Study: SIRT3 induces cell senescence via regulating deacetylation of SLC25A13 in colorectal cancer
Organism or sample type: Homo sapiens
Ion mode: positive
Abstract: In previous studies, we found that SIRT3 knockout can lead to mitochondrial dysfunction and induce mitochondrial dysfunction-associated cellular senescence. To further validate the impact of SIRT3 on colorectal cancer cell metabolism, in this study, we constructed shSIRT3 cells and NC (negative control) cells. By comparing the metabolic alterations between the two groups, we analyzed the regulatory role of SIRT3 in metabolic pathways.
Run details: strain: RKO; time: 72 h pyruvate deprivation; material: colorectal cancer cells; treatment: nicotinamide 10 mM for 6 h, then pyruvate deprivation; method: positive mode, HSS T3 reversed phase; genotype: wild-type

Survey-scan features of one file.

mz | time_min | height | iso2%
703.570 | 13.47 | 3.5e6 | -
329.917 | 13.47 | 3.3e6 | -
354.930 | 13.47 | 3.3e6 | -
255.644 | 13.47 | 3.0e6 | -
731.602 | 13.47 | 2.4e6 | -
130.034 | 13.47 | 2.1e6 | -
267.118 | 13.47 | 2.1e6 | -
239.236 | 13.47 | 2.0e6 | -
203.970 | 13.47 | 1.9e6 | -
701.556 | 13.47 | 1.6e6 | -
188.000 | 13.47 | 1.5e6 | -
745.553 | 13.47 | 1.5e6 | -
203.021 | 13.47 | 1.5e6 | -
746.601 | 13.47 | 1.4e6 | -
718.534 | 13.47 | 1.3e6 | -
546.353 | 13.47 | 1.3e6 | -
212.142 | 13.47 | 1.1e6 | -
731.538 | 13.47 | 1.1e6 | -
717.558 | 13.47 | 9.8e5 | -
99.531 | 13.49 | 5.2e6 | -
508.338 | 13.49 | 3.5e6 | -
208.038 | 13.49 | 3.4e6 | -
108.023 | 13.49 | 3.3e6 | -
166.990 | 13.49 | 3.1e6 | -
446.733 | 13.49 | 2.9e6 | -
265.251 | 13.49 | 2.8e6 | -
524.369 | 13.49 | 2.6e6 | -
339.287 | 13.49 | 2.2e6 | -
195.008 | 13.49 | 2.0e6 | -
234.131 | 13.49 | 2.0e6 | -
96.841 | 13.49 | 1.7e6 | -
200.012 | 13.49 | 1.7e6 | -
447.732 | 13.49 | 1.7e6 | -
221.011 | 13.49 | 1.5e6 | -
90.007 | 13.49 | 1.3e6 | -
131.021 | 13.49 | 1.2e6 | -
196.993 | 13.49 | 1.0e6 | -
224.987 | 13.49 | 8.8e5 | -
152.046 | 13.49 | 8.7e5 | -
470.235 | 13.49 | 8.6e5 | -
